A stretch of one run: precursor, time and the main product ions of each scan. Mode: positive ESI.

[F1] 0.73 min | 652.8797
#mass/charge  height
89.060  100
127.076  33
251.067  23
415.198  20
417.214  6
437.235  27
525.277  25
613.335  14

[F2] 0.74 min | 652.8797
#mass/charge  height
89.058  85
90.061  91
129.054  20
133.085  69
159.079  70
268.996  27
294.785  100
305.158  23
340.072  27
525.292  59
537.335  25
559.830  9
600.334  31
635.388  64
644.356  76
644.861  67

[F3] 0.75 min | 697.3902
#mass/charge  height
89.058  100
133.076  36
373.006  13
393.206  37
451.102  15
479.213  51
525.293  30
532.978  38

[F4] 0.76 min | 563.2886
#mass/charge  height
89.058  11
201.932  17
226.026  10
239.146  12
284.972  17
297.992  6
300.944  31
465.268  7
497.905  5
544.972  46
547.319  10
563.282  100

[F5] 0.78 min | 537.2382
#mass/charge  height
121.054  13
125.062  4
192.035  59
369.055  9
473.911  29
537.234  100

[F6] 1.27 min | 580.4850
#mass/charge  height
290.982  9
291.237  100
313.220  11
329.195  4
498.930  18

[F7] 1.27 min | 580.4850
#mass/charge  height
290.230  10
291.238  100
374.226  23
439.275  10
461.058  12
498.922  5

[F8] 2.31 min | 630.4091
#mass/charge  height
199.132  100
203.130  14
532.911  5
595.362  52
630.409  80

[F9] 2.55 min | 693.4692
#mass/charge  height
275.089  37
452.898  35
465.058  100
572.418  60
578.521  17

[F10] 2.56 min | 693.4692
#mass/charge  height
182.118  100
600.093  39
689.648  23

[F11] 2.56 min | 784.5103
#mass/charge  height
199.136  6
332.251  7
731.394  11
732.393  10
784.503  100

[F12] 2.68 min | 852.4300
#mass/charge  height
335.197  7
437.195  37
438.199  100
439.193  9
517.303  5

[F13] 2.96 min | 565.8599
#mass/charge  height
89.058  4
91.074  20
105.070  100
106.072  24
147.080  9
177.111  4
225.129  12
239.145  4
251.139  12
307.224  3
483.269  10
483.881  3

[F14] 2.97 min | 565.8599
#mass/charge  height
105.069  100
133.085  38
177.114  8
204.008  9
225.122  3
226.145  10
295.175  8
315.179  4
325.179  3
376.278  8
378.249  4
452.774  5
504.804  5

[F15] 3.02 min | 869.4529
#mass/charge  height
175.101  7
475.157  5
533.340  2
869.444  100

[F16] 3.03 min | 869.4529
#mass/charge  height
640.305  13
861.501  17
869.444  100

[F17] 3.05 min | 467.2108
#mass/charge  height
71.086  77
85.102  36
198.963  9
295.222  92
385.295  31
387.297  100
388.014  13
451.363  65

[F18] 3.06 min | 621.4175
#mass/charge  height
87.045  35
219.123  48
227.179  7
270.225  23
305.247  31
321.244  19
324.709  61
446.294  33
474.272  14
580.343  40
587.412  92
604.414  100

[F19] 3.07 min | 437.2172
#mass/charge  height
69.070  3
107.966  4
270.194  10
315.142  8
346.234  11
357.238  100
358.249  12
361.275  7
402.339  13
419.820  3

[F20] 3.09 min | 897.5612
#mass/charge  height
135.080  7
475.147  3
489.226  15
779.358  7
897.554  100

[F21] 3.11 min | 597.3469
#mass/charge  height
81.070  8
229.123  15
270.314  10
357.141  8
366.221  16
483.288  20
517.369  5
571.388  21
597.340  100

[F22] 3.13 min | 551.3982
#mass/charge  height
71.084  26
87.047  19
257.185  40
298.745  50
337.216  26
340.212  39
387.139  31
418.337  36
450.276  100
451.278  32

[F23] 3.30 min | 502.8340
#mass/charge  height
71.086  68
73.063  33
85.098  28
89.058  100
121.065  20
133.079  67
165.090  39
361.271  43
362.276  44

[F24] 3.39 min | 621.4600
#mass/charge  height
87.043  100
104.105  19
117.090  19
163.150  24
347.255  10
409.144  5
432.282  9
437.319  6
438.922  11

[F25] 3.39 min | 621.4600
#mass/charge  height
87.044  100
99.081  10
104.105  43
238.059  10
245.224  19
322.247  27
407.277  22
437.322  21
541.450  14
548.236  13
586.366  20
586.412  13
604.441  15

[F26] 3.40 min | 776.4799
#mass/charge  height
73.064  36
89.058  24
104.108  10
117.091  37
122.066  21
131.071  28
133.085  100
255.153  9
265.161  8
463.260  13
551.318  10
655.386  26
703.374  18
759.570  4
776.474  5

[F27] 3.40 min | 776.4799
#mass/charge  height
87.042  54
105.071  55
117.090  59
373.205  15
520.343  36
551.314  59
687.429  39
759.543  46
759.728  50
776.471  100

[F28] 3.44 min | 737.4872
#mass/charge  height
104.105  34
175.132  31
215.139  30
477.358  19
574.100  6
596.361  5
701.492  9
737.480  100

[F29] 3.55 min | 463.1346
#mass/charge  height
73.047  21
101.056  2
134.013  6
148.068  4
149.044  12
207.031  34
208.035  11
220.107  3
223.064  60
224.065  12
265.020  9
266.999  18
281.051  100
281.090  6
282.047  9
339.039  15
355.067  23
356.068  4
385.345  8

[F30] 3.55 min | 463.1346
#mass/charge  height
73.045  14
109.100  10
133.012  4
149.044  7
150.041  5
151.111  8
207.033  6
223.063  90
267.002  6
281.050  100
282.044  7
297.079  30
298.083  29
341.015  26
355.072  37
356.068  6
371.099  41
381.090  5
429.089  5

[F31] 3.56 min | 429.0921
#mass/charge  height
71.087  79
147.065  72
249.165  100
384.292  32

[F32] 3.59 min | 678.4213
#mass/charge  height
104.106  100
174.125  69
282.040  42
514.232  48
518.324  66
537.280  74

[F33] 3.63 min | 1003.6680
#mass/charge  height
135.080  8
459.238  11
497.348  20
518.325  100

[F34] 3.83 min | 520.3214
#mass/charge  height
86.096  14
104.106  27
266.147  2
461.238  18
520.317  100

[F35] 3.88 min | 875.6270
#mass/charge  height
86.097  13
131.106  7
184.072  100
199.132  10
226.143  12
307.262  16
446.140  4
816.452  13
844.521  7
875.622  28

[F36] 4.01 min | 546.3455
#mass/charge  height
104.103  35
114.064  11
398.327  10
447.236  20
487.274  30
488.264  7
530.168  8
546.351  100

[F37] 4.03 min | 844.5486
#mass/charge  height
69.069  18
184.071  100
260.155  8
516.362  14

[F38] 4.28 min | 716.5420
#mass/charge  height
86.095  10
173.097  30
184.071  55
199.130  28
239.160  6
307.264  100
441.285  11
558.236  15
565.254  4
657.350  17

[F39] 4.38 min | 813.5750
#mass/charge  height
87.045  3
137.137  9
177.111  5
680.571  4
681.579  100
699.599  22
734.626  41
734.835  3
761.517  4
813.583  9

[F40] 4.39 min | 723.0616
#mass/charge  height
89.061  11
115.072  40
115.110  42
117.092  80
175.133  76
176.144  14
184.071  100
338.327  57
341.180  45
482.388  15
677.461  45
705.482  15

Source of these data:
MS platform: 6560 Q-TOF LC/MS
Study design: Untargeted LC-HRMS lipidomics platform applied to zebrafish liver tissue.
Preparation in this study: Lipid extraction of zebrafish liver; LC-MS/MS on an Agilent 6560 ion mobility Q-TOF, MS2 acquisition of pooled QC samples.
Run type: pooled QC
Title: Lipidomics of zebrafish liver tissues
MassIVE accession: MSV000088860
